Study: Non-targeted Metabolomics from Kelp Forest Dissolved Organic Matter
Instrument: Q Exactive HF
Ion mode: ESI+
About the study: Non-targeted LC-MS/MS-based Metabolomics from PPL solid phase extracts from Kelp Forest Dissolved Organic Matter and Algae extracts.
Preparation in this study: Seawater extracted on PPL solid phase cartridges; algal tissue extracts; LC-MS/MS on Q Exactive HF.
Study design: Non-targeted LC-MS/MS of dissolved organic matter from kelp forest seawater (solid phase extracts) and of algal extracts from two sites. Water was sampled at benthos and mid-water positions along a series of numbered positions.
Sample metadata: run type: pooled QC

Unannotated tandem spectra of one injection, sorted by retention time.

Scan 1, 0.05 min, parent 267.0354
73.047 | 999 / 91.058 | 842 / 211.027 | 64 / 225.042 | 58 / 227.022 | 100 / 229.001 | 316 / 251.003 | 67 / 252.983 | 265 / 265.020 | 202 / 267.035 | 212

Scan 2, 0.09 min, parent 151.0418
73.047 | 299 / 75.044 | 244 / 91.058 | 344 / 93.055 | 420 / 95.086 | 559 / 100.936 | 579 / 109.065 | 341 / 109.102 | 311 / 123.081 | 271 / 151.042 | 999

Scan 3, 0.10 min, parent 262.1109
73.047 | 539 / 91.058 | 546 / 221.085 | 118 / 239.095 | 999

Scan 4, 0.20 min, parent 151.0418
73.048 | 289 / 75.027 | 226 / 75.044 | 237 / 81.070 | 228 / 91.058 | 340 / 93.055 | 342 / 95.086 | 381 / 100.936 | 433 / 109.101 | 305 / 151.042 | 999

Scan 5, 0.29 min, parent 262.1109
73.047 | 440 / 75.996 | 30 / 86.051 | 31 / 91.058 | 493 / 133.122 | 30 / 221.084 | 92 / 224.271 | 41 / 239.095 | 999 / 239.117 | 25

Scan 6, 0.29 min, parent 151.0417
71.906 | 463 / 81.070 | 530 / 95.049 | 490 / 109.066 | 651 / 113.963 | 454 / 117.967 | 526 / 123.080 | 957 / 124.056 | 527 / 151.039 | 999

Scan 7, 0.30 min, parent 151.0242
80.945 | 286 / 81.945 | 349 / 95.086 | 391 / 109.065 | 281 / 116.967 | 369 / 117.966 | 751 / 123.081 | 247 / 128.019 | 342 / 140.982 | 412 / 151.025 | 999

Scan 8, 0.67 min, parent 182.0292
80.946 | 86 / 98.956 | 36 / 116.966 | 172 / 130.982 | 296 / 144.997 | 142 / 154.982 | 29 / 156.997 | 79 / 158.977 | 68 / 159.013 | 999 / 175.008 | 36

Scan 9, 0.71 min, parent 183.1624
57.071 | 64 / 72.938 | 44 / 74.097 | 999 / 81.070 | 45 / 113.964 | 176 / 116.966 | 46 / 130.982 | 85 / 144.997 | 227 / 155.975 | 101 / 160.014 | 125

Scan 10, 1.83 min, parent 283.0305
89.060 | 403 / 133.086 | 126 / 224.244 | 100 / 267.000 | 149 / 268.978 | 999

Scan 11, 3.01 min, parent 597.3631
57.071 | 46 / 74.097 | 999 / 187.063 | 55 / 217.213 | 269 / 217.238 | 134 / 222.853 | 59 / 303.324 | 97 / 444.314 | 61

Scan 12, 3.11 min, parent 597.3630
57.071 | 53 / 74.097 | 999 / 101.928 | 53 / 127.937 | 54 / 204.014 | 72 / 303.338 | 70 / 371.227 | 121 / 444.315 | 162 / 503.010 | 79

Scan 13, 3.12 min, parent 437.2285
74.097 | 463 / 188.107 | 225 / 228.065 | 317 / 228.103 | 120 / 256.097 | 359 / 274.107 | 215 / 318.097 | 999 / 346.129 | 122 / 364.138 | 204 / 437.235 | 376

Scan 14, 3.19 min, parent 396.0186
195.008 | 194 / 196.017 | 209 / 213.113 | 229 / 214.121 | 299 / 269.049 | 316 / 270.057 | 298 / 287.059 | 266 / 302.046 | 521 / 313.038 | 230 / 316.026 | 999

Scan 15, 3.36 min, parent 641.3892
57.070 | 44 / 74.097 | 999 / 89.060 | 35 / 133.086 | 47 / 216.921 | 194 / 303.314 | 56 / 303.350 | 33 / 415.254 | 99 / 484.128 | 29 / 488.341 | 102

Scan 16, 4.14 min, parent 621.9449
86.901 | 32 / 105.045 | 38 / 106.053 | 999 / 159.998 | 37 / 184.074 | 45 / 215.838 | 35 / 220.768 | 30 / 267.010 | 53 / 285.064 | 153 / 353.239 | 34

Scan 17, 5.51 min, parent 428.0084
214.085 | 464 / 244.096 | 67 / 245.103 | 154 / 274.998 | 48 / 301.002 | 57 / 305.033 | 999 / 319.014 | 116 / 332.020 | 238 / 334.035 | 47 / 346.037 | 69

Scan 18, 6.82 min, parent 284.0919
105.904 | 51 / 200.107 | 78 / 219.941 | 116 / 228.102 | 107 / 251.754 | 50 / 284.092 | 999

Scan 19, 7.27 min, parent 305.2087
177.055 | 88 / 194.211 | 57 / 227.896 | 74 / 305.209 | 999

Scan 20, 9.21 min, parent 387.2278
74.097 | 162 / 268.097 | 999 / 268.130 | 39 / 286.108 | 146 / 303.341 | 27 / 314.138 | 33

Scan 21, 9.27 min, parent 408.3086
74.097 | 180 / 124.017 | 49 / 185.199 | 40 / 224.271 | 62 / 261.227 | 39 / 390.297 | 117 / 408.308 | 999

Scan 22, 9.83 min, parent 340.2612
57.071 | 110 / 74.097 | 999 / 80.004 | 22 / 85.877 | 22 / 98.985 | 384 / 155.047 | 56 / 219.830 | 50 / 219.852 | 47

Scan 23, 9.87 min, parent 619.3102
142.939 | 26 / 178.972 | 21 / 187.098 | 22 / 216.781 | 55 / 216.807 | 112 / 239.086 | 31 / 303.331 | 53 / 499.362 | 163 / 524.866 | 21 / 619.309 | 999

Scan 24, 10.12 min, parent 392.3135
74.097 | 123 / 79.894 | 47 / 250.178 | 112 / 264.192 | 197 / 385.075 | 53 / 392.313 | 999

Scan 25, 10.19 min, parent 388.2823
74.097 | 100 / 89.060 | 51 / 92.906 | 39 / 133.085 | 48 / 163.839 | 38 / 184.889 | 146 / 229.863 | 44 / 269.105 | 52 / 362.735 | 45 / 388.283 | 999

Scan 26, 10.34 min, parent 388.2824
74.097 | 110 / 184.889 | 196 / 252.876 | 70 / 388.284 | 999

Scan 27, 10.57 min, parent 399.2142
74.097 | 153 / 126.057 | 92 / 184.889 | 265 / 273.074 | 139 / 315.157 | 725 / 399.219 | 999

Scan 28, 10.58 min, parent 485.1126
74.097 | 80 / 145.083 | 49 / 157.047 | 47 / 216.991 | 367 / 303.324 | 109 / 485.112 | 999

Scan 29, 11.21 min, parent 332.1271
57.070 | 100 / 74.097 | 999 / 235.930 | 43 / 269.300 | 46

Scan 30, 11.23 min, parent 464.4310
57.071 | 114 / 74.097 | 999 / 89.060 | 35 / 181.814 | 28 / 190.897 | 33 / 303.325 | 56 / 334.388 | 28 / 402.435 | 27 / 449.669 | 37

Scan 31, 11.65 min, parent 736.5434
57.071 | 139 / 66.037 | 43 / 74.097 | 999 / 439.206 | 55 / 495.268 | 150 / 551.331 | 40 / 565.080 | 45

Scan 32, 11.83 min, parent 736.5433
57.071 | 121 / 74.097 | 999 / 327.078 | 25 / 383.142 | 43 / 439.203 | 60 / 495.266 | 116 / 551.329 | 50 / 607.393 | 40

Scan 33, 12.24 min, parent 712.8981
62.982 | 148 / 74.097 | 208 / 90.977 | 339 / 129.988 | 999 / 158.964 | 175 / 197.975 | 232 / 226.952 | 123 / 265.962 | 368 / 303.328 | 161 / 304.973 | 142

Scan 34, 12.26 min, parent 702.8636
90.977 | 657 / 158.964 | 605 / 218.923 | 107 / 226.952 | 999 / 293.230 | 34 / 362.925 | 65

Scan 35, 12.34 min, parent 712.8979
62.982 | 163 / 90.977 | 270 / 129.988 | 999 / 158.964 | 124 / 197.975 | 173 / 216.950 | 152 / 216.977 | 198 / 265.962 | 506 / 303.336 | 129 / 304.973 | 200

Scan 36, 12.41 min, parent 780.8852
62.982 | 88 / 90.977 | 307 / 129.988 | 999 / 158.964 | 130 / 197.975 | 182 / 226.952 | 221 / 236.985 | 122 / 265.962 | 729 / 304.974 | 225 / 747.636 | 76

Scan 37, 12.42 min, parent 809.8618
62.982 | 83 / 90.977 | 643 / 129.988 | 830 / 158.964 | 470 / 197.976 | 238 / 221.174 | 100 / 221.197 | 131 / 226.951 | 805 / 265.962 | 999 / 349.694 | 71

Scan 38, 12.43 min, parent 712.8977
74.097 | 126 / 90.977 | 324 / 129.988 | 999 / 158.964 | 140 / 197.975 | 167 / 216.997 | 339 / 226.951 | 158 / 265.962 | 567 / 303.314 | 122 / 304.974 | 306

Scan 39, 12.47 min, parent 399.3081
74.097 | 142 / 98.045 | 54 / 138.833 | 51 / 182.159 | 47 / 184.890 | 55 / 219.055 | 191 / 278.082 | 55 / 303.338 | 58 / 399.310 | 999

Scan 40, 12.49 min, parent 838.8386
74.097 | 64 / 90.977 | 441 / 158.964 | 482 / 195.974 | 31 / 196.251 | 31 / 226.951 | 999 / 294.939 | 53 / 303.327 | 126 / 362.926 | 175 / 679.250 | 39

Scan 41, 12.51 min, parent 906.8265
74.097 | 60 / 90.977 | 405 / 158.964 | 501 / 226.951 | 999 / 241.799 | 40 / 294.942 | 55 / 303.306 | 57 / 303.341 | 75 / 362.925 | 248 / 430.916 | 63

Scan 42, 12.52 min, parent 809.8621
62.982 | 132 / 90.977 | 613 / 129.988 | 809 / 131.917 | 59 / 158.964 | 553 / 197.975 | 228 / 226.951 | 772 / 265.963 | 999 / 303.327 | 222 / 401.936 | 83

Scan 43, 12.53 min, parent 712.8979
62.982 | 136 / 90.977 | 288 / 129.988 | 999 / 158.964 | 139 / 197.975 | 151 / 216.914 | 267 / 226.952 | 194 / 265.962 | 450 / 303.326 | 110 / 304.973 | 145

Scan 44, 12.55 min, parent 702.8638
90.977 | 735 / 158.964 | 626 / 226.952 | 999 / 294.938 | 40 / 316.343 | 21 / 362.926 | 46

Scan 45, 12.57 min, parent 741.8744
62.982 | 97 / 90.977 | 718 / 129.988 | 999 / 158.964 | 542 / 197.975 | 276 / 226.951 | 702 / 265.962 | 807 / 311.357 | 47 / 483.879 | 46 / 503.493 | 48

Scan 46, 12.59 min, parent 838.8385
74.097 | 35 / 90.977 | 406 / 105.060 | 29 / 158.964 | 490 / 226.952 | 999 / 294.940 | 42 / 362.926 | 128 / 430.913 | 65 / 709.889 | 28

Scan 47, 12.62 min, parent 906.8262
74.097 | 49 / 77.959 | 39 / 90.977 | 373 / 158.964 | 439 / 168.097 | 41 / 226.952 | 999 / 294.939 | 48 / 362.924 | 226 / 430.913 | 75 / 524.867 | 50

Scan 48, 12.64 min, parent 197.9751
62.982 | 999 / 69.070 | 40 / 83.086 | 35 / 85.998 | 152 / 90.977 | 141 / 129.988 | 763 / 142.159 | 245 / 157.980 | 28 / 166.109 | 26

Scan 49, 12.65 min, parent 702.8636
90.977 | 699 / 158.964 | 611 / 226.952 | 999 / 294.936 | 22 / 303.307 | 21 / 303.341 | 36 / 362.926 | 40 / 645.580 | 20

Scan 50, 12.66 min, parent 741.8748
62.982 | 91 / 90.977 | 704 / 129.988 | 999 / 146.839 | 43 / 158.964 | 564 / 197.975 | 239 / 198.957 | 51 / 226.951 | 734 / 265.962 | 924 / 446.718 | 44

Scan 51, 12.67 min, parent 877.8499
90.977 | 449 / 98.855 | 77 / 129.988 | 733 / 158.964 | 526 / 197.975 | 217 / 221.199 | 117 / 226.952 | 999 / 265.962 | 968 / 362.925 | 147 / 401.935 | 111

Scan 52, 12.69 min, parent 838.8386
90.977 | 562 / 155.962 | 25 / 158.964 | 565 / 226.926 | 51 / 226.952 | 999 / 294.938 | 51 / 362.926 | 164 / 408.278 | 30 / 430.916 | 61 / 621.821 | 33

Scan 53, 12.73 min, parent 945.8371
90.977 | 546 / 129.988 | 727 / 158.964 | 481 / 197.975 | 186 / 226.951 | 999 / 265.963 | 865 / 303.310 | 123 / 303.350 | 102 / 362.927 | 142 / 401.937 | 155

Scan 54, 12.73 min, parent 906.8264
74.097 | 55 / 90.977 | 424 / 129.987 | 33 / 158.964 | 530 / 226.952 | 999 / 294.938 | 60 / 303.318 | 77 / 362.926 | 225 / 417.302 | 35 / 430.912 | 68

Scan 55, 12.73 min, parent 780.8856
62.982 | 69 / 90.977 | 291 / 129.988 | 999 / 158.964 | 211 / 197.974 | 133 / 226.951 | 263 / 236.986 | 86 / 265.962 | 578 / 304.972 | 218 / 586.838 | 71

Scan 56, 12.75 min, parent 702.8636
90.977 | 610 / 158.964 | 579 / 226.951 | 999 / 294.939 | 24 / 303.324 | 37 / 362.925 | 41

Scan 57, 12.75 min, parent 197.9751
62.982 | 999 / 69.070 | 30 / 85.998 | 112 / 87.064 | 32 / 90.977 | 94 / 109.108 | 31 / 129.988 | 799 / 142.159 | 302

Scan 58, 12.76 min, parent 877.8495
62.982 | 124 / 90.977 | 617 / 129.988 | 794 / 158.964 | 576 / 197.974 | 184 / 226.952 | 937 / 265.962 | 999 / 294.939 | 72 / 362.927 | 163 / 401.937 | 173

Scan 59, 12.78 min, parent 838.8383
74.097 | 47 / 90.977 | 516 / 114.908 | 21 / 158.964 | 489 / 226.952 | 999 / 294.939 | 41 / 302.706 | 22 / 362.926 | 180 / 427.446 | 26 / 430.912 | 56

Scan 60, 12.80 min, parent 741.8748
62.982 | 101 / 90.977 | 606 / 129.988 | 999 / 158.964 | 445 / 197.975 | 210 / 218.140 | 134 / 226.951 | 712 / 265.962 | 795 / 401.938 | 42 / 589.426 | 42

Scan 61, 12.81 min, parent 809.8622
62.982 | 94 / 90.977 | 667 / 129.988 | 999 / 158.964 | 573 / 197.975 | 221 / 226.951 | 841 / 265.962 | 995 / 303.312 | 68 / 303.344 | 67 / 362.925 | 88

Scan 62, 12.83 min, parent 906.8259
74.097 | 27 / 90.977 | 398 / 158.964 | 467 / 226.951 | 999 / 294.938 | 34 / 303.322 | 67 / 362.927 | 211 / 392.651 | 30 / 430.914 | 61 / 712.534 | 28

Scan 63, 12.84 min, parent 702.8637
90.977 | 628 / 158.964 | 547 / 226.951 | 999 / 226.988 | 23 / 294.939 | 31 / 303.334 | 51 / 362.926 | 57

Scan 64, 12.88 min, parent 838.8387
74.097 | 28 / 90.977 | 479 / 158.964 | 471 / 226.951 | 999 / 294.938 | 56 / 300.977 | 21 / 362.926 | 206 / 430.911 | 55

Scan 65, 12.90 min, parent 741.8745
62.982 | 120 / 90.977 | 662 / 129.988 | 999 / 158.964 | 521 / 197.975 | 203 / 226.926 | 49 / 226.951 | 690 / 265.962 | 940 / 303.338 | 87 / 600.444 | 36

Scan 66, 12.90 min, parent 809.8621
62.982 | 80 / 90.977 | 668 / 129.988 | 833 / 158.964 | 517 / 197.975 | 191 / 226.952 | 718 / 265.962 | 999 / 303.331 | 75 / 345.923 | 47 / 401.939 | 57

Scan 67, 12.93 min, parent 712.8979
62.983 | 127 / 90.977 | 230 / 129.988 | 999 / 158.964 | 132 / 197.975 | 116 / 226.952 | 123 / 236.986 | 93 / 265.963 | 506 / 303.329 | 154 / 304.972 | 248

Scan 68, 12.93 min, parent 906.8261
90.977 | 429 / 156.885 | 29 / 158.964 | 496 / 177.826 | 30 / 226.951 | 999 / 294.938 | 64 / 303.326 | 82 / 362.927 | 162 / 430.915 | 87 / 786.491 | 33

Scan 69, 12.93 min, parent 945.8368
90.977 | 576 / 129.988 | 692 / 158.964 | 464 / 197.974 | 210 / 218.242 | 240 / 226.951 | 999 / 265.962 | 987 / 362.926 | 108 / 401.935 | 199 / 469.922 | 67

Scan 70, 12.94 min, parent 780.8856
62.982 | 98 / 90.977 | 201 / 129.988 | 999 / 158.964 | 183 / 197.975 | 254 / 226.952 | 246 / 236.986 | 63 / 265.962 | 639 / 303.336 | 193 / 304.974 | 237

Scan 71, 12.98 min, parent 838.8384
74.097 | 31 / 90.977 | 428 / 158.964 | 488 / 226.951 | 999 / 294.940 | 34 / 362.927 | 168 / 430.914 | 39

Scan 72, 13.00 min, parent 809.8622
62.982 | 114 / 90.977 | 692 / 129.988 | 903 / 158.964 | 528 / 197.975 | 264 / 226.952 | 779 / 265.962 | 999 / 294.938 | 57 / 362.925 | 59 / 401.936 | 68

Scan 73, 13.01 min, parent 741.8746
62.982 | 92 / 90.977 | 707 / 129.988 | 999 / 158.964 | 543 / 197.975 | 243 / 198.957 | 51 / 226.951 | 802 / 265.962 | 976 / 303.339 | 68

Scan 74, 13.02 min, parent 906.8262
74.097 | 27 / 90.977 | 479 / 94.022 | 28 / 158.964 | 490 / 226.951 | 999 / 294.938 | 56 / 303.328 | 88 / 362.926 | 212 / 430.912 | 94 / 821.017 | 28

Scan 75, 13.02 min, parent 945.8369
90.977 | 554 / 129.988 | 641 / 158.964 | 572 / 197.975 | 194 / 216.827 | 338 / 226.952 | 999 / 265.962 | 897 / 303.341 | 82 / 362.927 | 142 / 401.936 | 162

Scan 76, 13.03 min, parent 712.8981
62.982 | 148 / 74.097 | 75 / 90.977 | 308 / 129.988 | 999 / 158.963 | 89 / 197.975 | 155 / 226.952 | 118 / 236.985 | 120 / 265.963 | 494 / 304.973 | 254

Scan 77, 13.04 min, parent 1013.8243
90.977 | 484 / 129.988 | 454 / 158.964 | 391 / 197.975 | 177 / 226.952 | 999 / 265.963 | 685 / 303.341 | 100 / 362.926 | 170 / 401.937 | 214 / 469.925 | 97

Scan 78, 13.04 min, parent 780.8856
62.982 | 136 / 90.977 | 300 / 129.988 | 999 / 158.964 | 162 / 197.975 | 214 / 226.951 | 199 / 236.986 | 89 / 265.963 | 611 / 304.972 | 198 / 586.794 | 62

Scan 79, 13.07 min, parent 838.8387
74.097 | 27 / 90.977 | 438 / 158.964 | 459 / 226.952 | 999 / 294.938 | 36 / 362.926 | 174 / 430.914 | 48 / 828.517 | 20

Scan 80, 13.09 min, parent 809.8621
62.982 | 64 / 90.977 | 567 / 129.988 | 871 / 158.964 | 500 / 197.975 | 254 / 226.951 | 807 / 265.962 | 999 / 303.302 | 61 / 303.338 | 100 / 362.925 | 60

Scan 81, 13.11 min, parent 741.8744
62.982 | 87 / 90.977 | 743 / 129.988 | 999 / 158.964 | 534 / 197.975 | 284 / 226.926 | 41 / 226.952 | 745 / 265.962 | 961 / 303.322 | 80 / 705.489 | 35

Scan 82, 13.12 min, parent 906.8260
90.977 | 416 / 158.964 | 418 / 226.926 | 47 / 226.951 | 999 / 294.940 | 85 / 303.303 | 43 / 303.341 | 37 / 362.927 | 200 / 430.912 | 57 / 472.318 | 26

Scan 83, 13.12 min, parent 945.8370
90.977 | 517 / 129.988 | 649 / 158.964 | 453 / 197.975 | 203 / 216.828 | 295 / 226.951 | 956 / 265.963 | 999 / 303.331 | 80 / 362.925 | 150 / 401.936 | 187

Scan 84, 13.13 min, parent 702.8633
89.060 | 21 / 90.977 | 628 / 158.964 | 573 / 219.082 | 37 / 226.952 | 999 / 294.940 | 26 / 362.926 | 52

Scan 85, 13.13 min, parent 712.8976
62.982 | 136 / 74.097 | 100 / 90.977 | 246 / 129.988 | 999 / 158.964 | 113 / 197.975 | 173 / 226.952 | 128 / 265.962 | 411 / 303.323 | 136 / 304.974 | 223

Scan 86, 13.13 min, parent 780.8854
62.983 | 125 / 90.977 | 303 / 129.988 | 999 / 152.947 | 61 / 158.964 | 236 / 197.975 | 189 / 226.952 | 222 / 265.962 | 669 / 304.973 | 219 / 493.715 | 54

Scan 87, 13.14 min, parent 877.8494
62.982 | 72 / 90.977 | 488 / 129.988 | 587 / 158.964 | 440 / 197.975 | 161 / 223.816 | 57 / 226.951 | 844 / 265.962 | 999 / 362.926 | 121 / 401.938 | 112

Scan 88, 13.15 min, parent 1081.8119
90.977 | 494 / 129.988 | 450 / 158.964 | 453 / 197.975 | 125 / 226.951 | 999 / 265.963 | 811 / 362.928 | 207 / 401.937 | 233 / 430.914 | 181 / 469.922 | 184

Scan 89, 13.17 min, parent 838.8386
74.097 | 22 / 90.977 | 412 / 158.964 | 445 / 226.952 | 999 / 294.939 | 61 / 362.927 | 179 / 430.914 | 52

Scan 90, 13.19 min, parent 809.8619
62.982 | 95 / 90.977 | 650 / 129.988 | 996 / 158.964 | 537 / 197.974 | 241 / 218.222 | 106 / 218.247 | 67 / 226.951 | 939 / 265.962 | 999 / 265.994 | 61

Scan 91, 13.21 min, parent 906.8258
74.097 | 21 / 90.977 | 375 / 158.964 | 476 / 226.951 | 999 / 294.939 | 55 / 303.330 | 70 / 362.927 | 203 / 430.914 | 77 / 517.350 | 24 / 786.577 | 20

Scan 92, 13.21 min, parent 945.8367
90.977 | 527 / 129.988 | 696 / 158.964 | 550 / 197.975 | 151 / 226.951 | 950 / 265.962 | 999 / 303.315 | 98 / 303.352 | 74 / 362.927 | 166 / 401.937 | 185

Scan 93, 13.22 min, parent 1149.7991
90.977 | 315 / 129.988 | 435 / 158.964 | 420 / 197.974 | 133 / 226.952 | 999 / 265.962 | 748 / 362.927 | 186 / 401.935 | 213 / 430.913 | 222 / 469.923 | 156

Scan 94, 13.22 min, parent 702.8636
90.977 | 737 / 158.964 | 630 / 219.079 | 30 / 226.951 | 999 / 294.940 | 25 / 362.927 | 47

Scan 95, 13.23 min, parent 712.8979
62.982 | 117 / 74.097 | 81 / 90.977 | 299 / 129.988 | 999 / 158.963 | 157 / 197.975 | 177 / 226.951 | 124 / 265.963 | 479 / 303.333 | 98 / 304.973 | 215

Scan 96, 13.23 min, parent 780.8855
62.983 | 52 / 74.097 | 55 / 90.977 | 262 / 129.988 | 999 / 149.105 | 56 / 158.965 | 167 / 197.975 | 186 / 226.952 | 217 / 265.962 | 539 / 304.974 | 177

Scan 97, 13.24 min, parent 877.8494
62.982 | 67 / 90.977 | 598 / 129.988 | 731 / 158.964 | 552 / 197.975 | 235 / 226.951 | 911 / 265.962 | 999 / 303.332 | 182 / 362.926 | 154 / 401.936 | 129

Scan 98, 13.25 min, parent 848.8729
62.982 | 84 / 74.097 | 90 / 90.977 | 299 / 129.988 | 999 / 158.964 | 179 / 197.975 | 224 / 226.952 | 300 / 236.986 | 112 / 265.962 | 693 / 304.972 | 242

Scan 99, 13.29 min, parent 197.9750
62.982 | 999 / 64.001 | 25 / 85.998 | 117 / 90.977 | 94 / 129.988 | 796 / 142.159 | 211

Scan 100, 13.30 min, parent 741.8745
62.982 | 74 / 90.977 | 651 / 129.988 | 945 / 158.964 | 392 / 197.975 | 212 / 198.956 | 35 / 226.952 | 702 / 265.962 | 999 / 265.994 | 55 / 333.953 | 31
